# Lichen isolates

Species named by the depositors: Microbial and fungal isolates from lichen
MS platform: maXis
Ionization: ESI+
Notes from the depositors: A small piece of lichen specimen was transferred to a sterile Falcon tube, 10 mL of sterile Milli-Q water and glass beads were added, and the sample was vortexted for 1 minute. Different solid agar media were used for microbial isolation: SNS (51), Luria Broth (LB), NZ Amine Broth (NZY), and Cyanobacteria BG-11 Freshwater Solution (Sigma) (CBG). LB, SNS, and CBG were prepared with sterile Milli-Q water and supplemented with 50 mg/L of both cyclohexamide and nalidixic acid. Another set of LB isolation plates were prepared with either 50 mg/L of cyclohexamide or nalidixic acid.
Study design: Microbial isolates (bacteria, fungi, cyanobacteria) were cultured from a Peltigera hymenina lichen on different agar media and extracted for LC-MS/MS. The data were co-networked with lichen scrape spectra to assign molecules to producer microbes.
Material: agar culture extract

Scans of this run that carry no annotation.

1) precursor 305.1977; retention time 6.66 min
110.073[46]
122.059[55]
157.076[42]
176.190[43]
192.941[39]
194.037[39]
195.034[42]
198.095[100]
229.074[44]
243.034[51]
277.064[43]
282.176[46]
284.951[63]
303.114[50]

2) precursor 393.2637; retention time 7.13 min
129.102[100]
180.100[90]
183.038[60]
190.191[59]
192.981[59]
201.127[82]
209.088[64]
256.178[59]
319.104[70]
327.222[70]
343.985[66]
386.705[72]
388.848[63]
391.175[65]

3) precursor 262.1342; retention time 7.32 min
73.978[23]
124.079[24]
130.066[24]
135.073[23]
148.989[26]
153.024[24]
162.137[24]
173.047[23]
191.941[27]
216.067[24]
217.076[100]
218.084[44]
237.747[26]
262.133[77]

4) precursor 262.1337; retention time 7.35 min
157.041[42]
158.057[41]
160.093[38]
164.071[35]
182.925[36]
190.092[34]
216.071[37]
217.075[48]
218.081[50]
219.088[81]
226.112[43]
244.086[34]
245.075[36]
262.130[100]

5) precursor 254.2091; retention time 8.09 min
112.123[31]
134.095[26]
142.085[32]
159.192[26]
167.926[33]
193.041[24]
194.114[68]
195.911[28]
197.919[25]
204.992[25]
212.940[32]
213.923[100]
236.936[24]
252.156[73]

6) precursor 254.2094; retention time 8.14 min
111.041[47]
160.208[42]
177.125[42]
183.910[38]
185.108[44]
193.913[44]
194.119[79]
212.125[42]
213.920[88]
227.175[37]
234.943[39]
236.159[37]
252.156[100]
252.232[47]

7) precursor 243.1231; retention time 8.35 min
71.973[29]
104.895[25]
107.082[26]
163.148[23]
172.085[100]
173.093[23]
181.125[27]
189.162[26]
198.064[80]
205.985[23]
225.145[32]
226.180[28]
228.196[25]
232.015[25]

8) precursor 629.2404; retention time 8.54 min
189.003[29]
194.027[33]
223.039[31]
263.145[33]
313.066[31]
353.089[35]
376.089[41]
393.097[41]
417.096[39]
426.080[100]
436.110[33]
537.766[28]
616.795[38]
619.506[32]

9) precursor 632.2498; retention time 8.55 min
215.048[6]
245.074[9]
354.066[11]
389.105[9]
390.084[6]
406.085[6]
426.087[23]
463.070[6]
487.076[6]
523.640[7]
629.148[100]
629.647[50]
630.153[18]
630.650[12]

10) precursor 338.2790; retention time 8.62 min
163.103[59]
164.823[71]
194.110[53]
241.016[50]
247.063[54]
268.199[56]
304.138[47]
322.103[49]
329.294[88]
335.225[58]
336.213[100]

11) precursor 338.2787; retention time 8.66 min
134.045[19]
171.194[20]
192.039[24]
243.106[27]
256.173[21]
277.045[21]
278.046[29]
283.003[27]
301.143[20]
318.034[23]
320.267[20]
336.159[23]
336.218[100]
338.278[24]

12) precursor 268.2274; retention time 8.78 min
139.006[60]
181.034[73]
195.118[83]
198.042[58]
199.973[61]
206.965[74]
207.137[58]
213.045[71]
217.099[58]
217.160[58]
250.175[61]
253.102[60]
261.176[70]
266.174[100]

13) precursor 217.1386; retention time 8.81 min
89.884[6]
97.936[7]
116.052[13]
117.064[6]
117.980[7]
145.075[19]
157.063[10]
172.087[100]
173.087[16]
174.104[6]
177.109[8]
190.095[13]
200.083[22]
213.888[6]

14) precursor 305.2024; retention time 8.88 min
139.110[52]
141.107[52]
150.141[50]
205.103[56]
227.763[60]
231.112[46]
232.879[64]
239.984[57]
245.894[100]
254.056[50]
254.935[55]
285.178[57]
286.218[48]
303.155[80]

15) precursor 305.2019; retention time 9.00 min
48.000[95]
98.062[90]
107.084[90]
122.106[77]
207.995[83]
226.890[78]
264.962[95]
265.066[82]
265.919[100]
268.194[75]
281.915[88]
282.875[95]
285.280[83]
295.971[77]

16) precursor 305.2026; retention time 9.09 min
64.048[60]
206.831[57]
219.879[57]
220.984[61]
247.896[62]
249.905[64]
251.190[61]
263.856[61]
267.225[55]
274.131[58]
281.918[55]
283.776[71]
286.923[100]
297.332[57]

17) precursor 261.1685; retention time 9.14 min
71.965[67]
88.911[73]
128.057[79]
176.971[78]
188.927[79]
189.069[76]
190.946[71]
211.138[64]
221.067[100]
233.165[67]
241.099[68]
242.210[75]
259.090[78]
259.128[70]

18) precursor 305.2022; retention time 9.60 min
155.847[80]
185.005[78]
186.793[73]
190.242[72]
207.880[97]
220.942[86]
232.017[75]
240.904[83]
252.966[78]
266.133[86]
271.074[87]
285.119[77]
286.926[72]
302.013[100]

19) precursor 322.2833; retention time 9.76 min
94.069[41]
149.062[40]
160.064[52]
212.983[40]
217.098[37]
248.120[35]
256.315[34]
273.886[48]
278.828[40]
289.131[45]
292.978[45]
295.155[37]
317.681[54]
320.212[100]

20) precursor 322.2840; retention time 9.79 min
199.043[36]
206.985[58]
209.945[42]
209.991[42]
214.750[45]
235.092[39]
259.191[35]
277.090[36]
278.131[38]
281.063[43]
282.055[50]
290.090[36]
301.992[38]
320.213[100]

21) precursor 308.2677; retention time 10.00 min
123.115[66]
141.131[67]
169.140[57]
181.009[57]
191.019[75]
210.961[62]
226.970[66]
264.065[61]
265.856[58]
284.950[72]
305.160[100]
306.084[71]
306.164[61]
306.205[79]

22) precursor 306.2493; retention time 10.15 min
131.001[53]
149.104[52]
162.945[48]
200.114[52]
218.997[57]
238.880[56]
244.239[62]
263.914[52]
264.757[47]
284.034[60]
286.029[49]
300.927[48]
304.116[56]
304.186[100]

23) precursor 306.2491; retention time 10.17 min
127.016[29]
140.916[35]
145.856[31]
182.983[29]
207.922[30]
218.879[27]
228.908[30]
259.108[28]
263.903[52]
273.155[32]
280.871[40]
287.928[34]
300.376[30]
304.188[100]

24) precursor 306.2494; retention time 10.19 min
160.127[85]
163.932[75]
216.024[73]
245.073[77]
250.944[90]
255.921[88]
268.250[73]
269.961[92]
276.074[75]
277.120[87]
285.999[75]
303.193[87]
303.963[82]
306.247[100]

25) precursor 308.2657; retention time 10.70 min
129.165[31]
136.068[39]
161.194[32]
179.052[34]
235.217[29]
242.975[30]
251.906[29]
254.122[40]
270.023[32]
272.849[31]
285.875[28]
290.049[32]
306.161[100]
306.204[85]

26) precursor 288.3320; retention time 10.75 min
107.089[21]
109.103[27]
141.988[24]
172.140[26]
191.881[21]
206.762[24]
215.177[39]
227.024[22]
233.184[26]
250.219[50]
251.200[88]
268.113[24]
268.225[100]
269.233[33]

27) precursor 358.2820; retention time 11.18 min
51.948[44]
123.139[40]
233.888[44]
240.999[39]
253.713[46]
275.063[41]
283.102[44]
284.218[49]
292.981[47]
302.909[47]
330.015[49]
342.194[100]
343.199[47]
356.041[44]

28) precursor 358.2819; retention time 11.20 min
133.108[38]
136.988[40]
188.235[41]
201.128[48]
237.147[39]
273.040[36]
292.821[36]
305.363[54]
314.187[39]
342.198[100]
343.199[57]
344.200[37]
356.112[42]
356.743[53]

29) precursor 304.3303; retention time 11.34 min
100.018[11]
117.835[11]
122.083[16]
161.105[11]
186.159[11]
209.872[11]
245.132[11]
256.265[100]
257.264[15]
270.815[11]
280.863[15]
284.812[11]
286.270[14]
302.261[12]

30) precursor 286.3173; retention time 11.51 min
104.136[4]
117.883[3]
139.112[3]
177.171[4]
184.134[6]
185.122[3]
229.010[3]
231.175[4]
253.992[3]
263.897[4]
268.263[100]
269.267[16]
270.270[5]
282.259[3]

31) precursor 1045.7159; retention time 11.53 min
136.075[99]
227.104[50]
341.145[72]
341.298[50]
455.326[52]
507.319[65]
587.353[58]
622.738[54]
993.507[50]
994.509[74]
1012.537[59]
1016.965[55]
1028.523[100]
1030.515[76]

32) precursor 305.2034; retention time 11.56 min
108.924[77]
116.068[68]
164.084[77]
186.059[63]
199.202[77]
202.239[100]
263.896[61]
264.899[77]
272.119[65]
278.061[75]
278.934[67]
302.299[67]
303.064[74]
303.275[68]

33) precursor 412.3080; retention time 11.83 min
95.085[7]
109.101[11]
123.113[7]
137.135[6]
170.019[7]
177.164[7]
215.204[8]
216.059[7]
240.238[8]
271.226[100]
272.227[34]
333.902[7]
349.109[7]
351.180[8]

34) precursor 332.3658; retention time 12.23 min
122.081[100]
132.104[57]
167.933[57]
219.135[36]
239.136[45]
249.828[36]
256.306[56]
258.829[52]
277.205[45]
295.235[87]
308.878[85]
309.858[42]
320.147[58]

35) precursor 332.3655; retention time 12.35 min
102.051[16]
108.922[18]
110.000[16]
118.090[18]
164.814[18]
171.798[17]
215.027[16]
245.821[17]
253.792[19]
284.292[100]
300.168[18]
303.898[18]
320.290[17]
330.232[17]

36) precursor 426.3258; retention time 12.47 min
109.099[5]
125.166[6]
251.262[5]
254.246[5]
255.233[5]
278.307[7]
282.921[5]
285.241[100]
286.242[30]
287.247[7]
293.919[6]
362.832[5]
388.205[5]
423.223[5]

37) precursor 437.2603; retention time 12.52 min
136.058[89]
172.974[68]
184.883[61]
220.138[79]
226.964[57]
255.065[68]
295.247[57]
297.243[83]
299.348[82]
359.127[58]
383.311[67]
390.676[68]
421.368[100]
428.358[78]

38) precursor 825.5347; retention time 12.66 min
158.958[86]
291.838[94]
501.297[92]
586.702[100]
661.335[86]
674.637[78]
716.764[92]
768.711[78]
779.675[78]
782.022[90]
788.458[80]
798.543[100]
803.647[78]
822.856[92]

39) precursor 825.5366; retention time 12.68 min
226.953[81]
261.858[91]
573.006[79]
653.860[100]
661.347[94]
684.985[81]
688.448[79]
691.941[79]
733.336[94]
752.957[92]
757.880[79]
770.667[79]
812.768[83]
823.436[89]

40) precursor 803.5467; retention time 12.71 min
109.099[12]
137.131[16]
145.050[16]
163.061[11]
207.210[10]
225.220[12]
369.262[28]
370.268[15]
387.273[100]
388.281[30]
389.280[9]
461.320[13]
479.320[24]
480.326[14]

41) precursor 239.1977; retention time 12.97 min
58.021[33]
96.896[30]
111.041[77]
119.115[25]
133.087[39]
151.113[41]
152.076[29]
177.110[42]
193.907[36]
195.128[38]
207.991[38]
211.007[43]
213.919[56]
237.143[100]

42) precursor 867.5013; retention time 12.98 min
149.101[2]
265.078[2]
424.881[3]
453.167[100]
454.170[20]
454.828[2]
455.170[21]
456.182[5]

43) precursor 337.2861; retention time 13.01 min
127.036[21]
145.925[21]
157.106[28]
199.093[23]
205.975[28]
239.157[100]
239.201[28]
240.166[21]
244.920[31]
247.296[20]
255.803[27]
295.042[20]
296.154[25]
299.079[21]

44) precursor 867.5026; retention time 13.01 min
211.244[2]
335.074[2]
437.204[3]
453.167[100]
454.169[35]
455.169[11]
456.165[5]
456.949[2]

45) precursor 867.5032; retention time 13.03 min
162.102[2]
242.745[2]
270.857[2]
433.775[2]
437.194[5]
451.735[2]
452.908[2]
453.167[100]
453.446[2]
454.170[38]
455.165[11]
568.806[2]
665.991[2]

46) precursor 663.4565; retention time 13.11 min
123.873[100]
289.909[91]
290.903[69]
349.112[70]
351.201[67]
354.405[67]
437.192[67]
470.245[80]
501.297[69]
543.320[74]
558.378[80]
567.743[78]
571.313[85]
646.910[69]

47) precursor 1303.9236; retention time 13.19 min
387.288[3]
582.448[2]
660.339[4]
660.809[2]
663.357[100]
664.359[29]
665.362[11]

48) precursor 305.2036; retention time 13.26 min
149.187[23]
194.914[25]
205.139[23]
228.803[22]
235.040[25]
239.165[23]
257.876[27]
262.196[25]
263.896[25]
285.088[30]
291.971[26]
300.355[31]
303.041[24]
303.139[100]

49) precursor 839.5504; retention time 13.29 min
173.076[100]
223.895[74]
415.275[68]
438.206[68]
477.311[60]
483.094[81]
501.022[75]
515.301[56]
530.258[63]
607.153[57]
656.794[65]
728.814[59]
789.308[60]
810.590[59]

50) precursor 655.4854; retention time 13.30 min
145.046[16]
146.065[11]
163.067[11]
313.273[13]
384.272[15]
397.218[12]
400.373[11]
401.288[39]
402.293[16]
403.282[10]
437.193[100]
438.198[51]
440.291[10]
611.963[11]

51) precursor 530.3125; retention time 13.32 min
145.104[47]
161.103[47]
232.041[55]
239.239[47]
297.842[86]
344.757[53]
400.043[50]
437.177[70]
455.194[54]
465.751[53]
478.425[55]
516.793[49]
527.288[99]
528.358[100]

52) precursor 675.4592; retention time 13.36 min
233.033[68]
252.187[74]
283.229[100]
337.230[67]
347.104[88]
392.160[90]
438.201[82]
444.665[77]
513.311[95]
513.522[79]
561.053[86]
583.298[70]
648.171[74]
672.416[70]

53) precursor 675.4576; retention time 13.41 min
116.073[88]
139.076[100]
201.095[84]
226.946[88]
231.163[93]
253.073[71]
255.230[73]
316.989[75]
355.797[79]
445.791[71]
493.795[80]
564.627[84]
584.693[75]
659.218[86]

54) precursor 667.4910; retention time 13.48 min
108.951[10]
127.041[13]
145.047[22]
146.036[11]
234.229[11]
251.237[20]
395.274[22]
396.288[13]
412.951[11]
413.291[100]
414.291[18]
437.197[15]
524.796[13]
664.363[14]

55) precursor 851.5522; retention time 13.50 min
388.174[2]
437.194[100]
438.197[36]
439.199[8]

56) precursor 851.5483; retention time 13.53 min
303.117[3]
349.090[2]
437.193[100]
438.194[46]
438.295[2]
439.199[10]
440.203[3]
689.245[2]

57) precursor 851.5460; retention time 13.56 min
273.938[5]
346.162[6]
429.083[6]
429.273[7]
436.224[6]
437.077[7]
437.192[100]
438.195[28]
439.198[14]
456.186[5]
623.666[5]
634.849[6]
678.903[7]
802.055[6]

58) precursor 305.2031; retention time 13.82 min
106.086[48]
126.962[60]
212.820[44]
227.927[44]
245.890[100]
255.883[49]
280.876[46]
290.211[46]
303.144[60]
303.671[56]

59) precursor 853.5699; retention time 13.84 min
247.162[66]
267.026[64]
288.052[64]
434.696[77]
437.207[100]
438.193[84]
479.173[61]
577.018[68]
630.879[79]
673.939[68]
694.648[64]
720.193[60]
778.813[64]
810.136[61]

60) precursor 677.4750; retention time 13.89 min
241.240[60]
261.162[67]
350.110[75]
379.270[63]
446.018[90]
457.737[55]
463.314[64]
515.317[100]
591.058[60]
617.217[58]
670.506[59]
672.757[60]
673.836[60]
675.930[77]

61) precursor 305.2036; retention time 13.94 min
150.969[35]
194.057[49]
212.232[38]
263.897[39]
277.050[49]
286.090[42]
288.140[39]
303.141[100]

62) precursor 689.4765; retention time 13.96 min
145.049[100]
247.093[100]
349.116[75]
349.819[78]
527.309[93]
536.264[82]
560.134[98]
569.167[76]
599.238[76]
624.362[75]
624.432[80]
628.018[78]
630.199[76]
651.093[76]

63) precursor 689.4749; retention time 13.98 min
145.006[68]
158.965[89]
265.120[71]
307.156[78]
336.211[68]
343.232[100]
392.140[83]
406.027[75]
479.265[67]
518.259[67]
616.757[76]
627.230[71]
627.698[86]
676.442[83]

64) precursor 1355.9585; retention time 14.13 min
323.113[6]
430.168[6]
658.462[7]
689.317[5]
689.374[100]
690.384[41]
691.367[17]
692.400[7]
693.919[8]
764.396[6]
1301.083[6]

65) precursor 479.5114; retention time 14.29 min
104.045[32]
233.067[36]
236.898[41]
241.110[32]
251.160[100]
265.162[32]
269.862[33]
321.331[78]
392.290[30]
411.871[40]
421.801[32]
441.302[33]
443.541[38]
461.423[69]

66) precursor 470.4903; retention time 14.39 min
120.119[21]
125.101[19]
174.083[17]
215.126[25]
216.131[17]
226.253[35]
251.163[19]
270.838[17]
271.194[22]
296.161[18]
327.289[100]
328.291[26]
401.389[18]
445.493[19]

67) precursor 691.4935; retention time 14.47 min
199.107[90]
226.955[82]
349.045[64]
367.001[92]
367.053[69]
393.233[67]
394.896[75]
405.146[89]
418.331[64]
481.272[66]
489.092[64]
512.486[75]
641.688[100]
648.329[80]

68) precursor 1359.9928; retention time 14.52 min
416.309[3]
691.387[100]
691.507[3]
692.389[50]
693.393[15]
694.399[4]

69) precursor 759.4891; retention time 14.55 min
205.014[6]
227.966[6]
371.266[7]
413.177[7]
421.141[7]
441.273[7]
452.006[6]
494.043[6]
557.829[6]
691.387[100]
692.391[43]
693.389[7]
713.383[8]
727.282[6]

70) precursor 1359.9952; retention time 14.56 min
691.097[2]
691.387[100]
692.392[41]
693.395[13]
694.393[3]
695.388[3]

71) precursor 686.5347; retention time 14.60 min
127.037[42]
377.038[41]
397.301[55]
415.166[43]
415.305[100]
507.347[80]
529.326[98]
550.400[40]
585.561[42]
594.752[41]
597.458[40]
669.402[49]
682.061[41]
683.439[50]

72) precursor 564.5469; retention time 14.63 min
109.096[25]
111.024[28]
158.967[22]
173.095[20]
270.279[100]
321.185[19]
321.208[25]
323.200[20]
364.974[19]
425.994[20]
504.395[24]
527.311[19]
561.313[20]
562.378[21]

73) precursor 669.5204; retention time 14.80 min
137.142[72]
189.140[60]
309.106[56]
346.311[100]
371.835[59]
421.229[79]
460.223[56]
465.208[65]
472.900[63]
486.359[61]
498.881[85]
606.398[56]
626.185[59]
647.235[56]

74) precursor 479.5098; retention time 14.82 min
140.081[38]
149.131[33]
169.048[35]
225.140[45]
236.115[26]
285.875[29]
321.325[36]
322.333[33]
337.140[27]
421.361[45]
459.417[32]
461.431[100]
462.426[38]
463.431[51]

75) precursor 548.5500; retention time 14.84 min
102.089[11]
210.002[11]
219.174[75]
220.175[29]
237.972[11]
270.277[100]
271.282[14]
312.836[11]
348.146[11]
409.153[11]
524.276[11]
534.606[11]
538.784[10]
539.504[12]

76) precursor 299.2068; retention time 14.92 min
105.069[79]
110.109[74]
115.057[74]
137.101[94]
167.818[83]
199.015[96]
226.266[75]
239.245[87]
257.257[96]
258.257[92]
276.925[98]
278.872[89]
292.304[100]
297.235[83]

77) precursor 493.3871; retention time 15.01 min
171.062[100]
173.081[91]
210.190[87]
218.093[72]
225.097[94]
242.953[77]
326.064[72]
404.877[77]
412.873[79]
451.135[70]
469.122[77]
473.020[87]
490.726[72]
493.388[83]

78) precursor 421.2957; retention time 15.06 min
146.103[25]
146.984[23]
168.207[24]
222.056[29]
225.139[24]
234.991[23]
311.184[26]
314.811[31]
341.208[27]
343.203[24]
357.214[28]
383.390[33]
418.995[24]
419.183[100]

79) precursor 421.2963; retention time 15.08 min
140.069[11]
146.978[10]
167.143[12]
203.042[14]
210.932[11]
295.967[14]
313.876[10]
321.142[56]
328.394[11]
352.307[12]
385.806[15]
415.183[11]
419.181[100]
419.345[12]

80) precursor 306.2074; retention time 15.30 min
95.083[29]
163.149[34]
172.940[31]
207.165[30]
211.166[31]
216.896[32]
219.175[36]
238.912[40]
264.207[29]
266.175[39]
271.241[29]
289.254[100]
290.887[29]
291.257[32]

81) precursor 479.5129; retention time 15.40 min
103.058[16]
125.107[47]
321.325[37]
322.328[25]
341.295[17]
365.209[22]
410.894[17]
411.078[17]
421.361[23]
422.363[21]
461.429[100]
463.435[19]
476.345[18]
477.354[20]

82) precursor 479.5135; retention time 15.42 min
125.130[17]
132.092[17]
226.142[26]
275.696[22]
321.328[36]
322.328[22]
411.098[37]
413.090[20]
421.362[29]
423.380[29]
433.107[18]
461.424[100]
462.427[71]
463.427[22]

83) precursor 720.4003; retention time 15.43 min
281.098[43]
301.140[42]
337.332[48]
367.132[67]
368.105[41]
416.073[48]
536.023[41]
539.204[100]
582.254[51]
625.734[42]
626.277[42]
634.246[41]
668.261[68]
677.782[46]

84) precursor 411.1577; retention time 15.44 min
371.165[97]
409.274[100]

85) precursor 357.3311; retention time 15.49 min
283.784[37]
284.979[34]
298.257[34]
301.142[100]
314.217[27]
315.164[40]
317.173[30]
323.760[27]
338.334[38]
341.037[33]
341.302[28]
357.329[39]

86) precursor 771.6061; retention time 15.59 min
191.024[60]
247.919[77]
267.129[58]
271.168[61]
341.207[68]
342.307[55]
394.180[57]
475.316[72]
563.577[66]
566.865[58]
645.159[57]
734.506[57]
767.526[100]
770.089[71]

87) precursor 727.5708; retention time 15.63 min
226.950[100]
359.085[68]
442.870[67]
448.197[67]
448.817[64]
451.908[69]
525.638[64]
574.973[62]
633.498[68]
687.480[72]
719.322[68]
723.509[68]
724.412[89]
725.956[74]

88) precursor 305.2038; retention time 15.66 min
85.894[14]
93.106[16]
149.022[100]
151.022[15]
181.902[17]
207.985[16]
213.936[14]
216.977[16]
242.726[19]
248.091[15]
293.025[16]
302.797[18]
302.919[32]
303.137[15]

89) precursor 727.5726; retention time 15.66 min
111.042[82]
158.960[69]
257.134[84]
299.093[82]
437.184[74]
441.305[82]
448.382[69]
489.302[79]
541.507[73]
662.722[74]
686.438[100]
700.071[87]
708.877[87]
727.576[71]

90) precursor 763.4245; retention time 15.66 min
242.106[44]
281.099[65]
337.138[43]
367.137[100]
453.178[45]
471.181[67]
539.198[41]
575.498[55]
582.232[53]
625.252[56]
643.266[64]
668.776[54]
677.298[51]
711.264[58]

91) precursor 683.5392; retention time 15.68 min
158.963[59]
226.951[100]
249.183[58]
273.121[61]
283.221[57]
302.143[66]
315.173[57]
352.227[72]
539.290[58]
582.883[63]
633.659[59]
644.390[65]
651.061[61]
679.480[58]
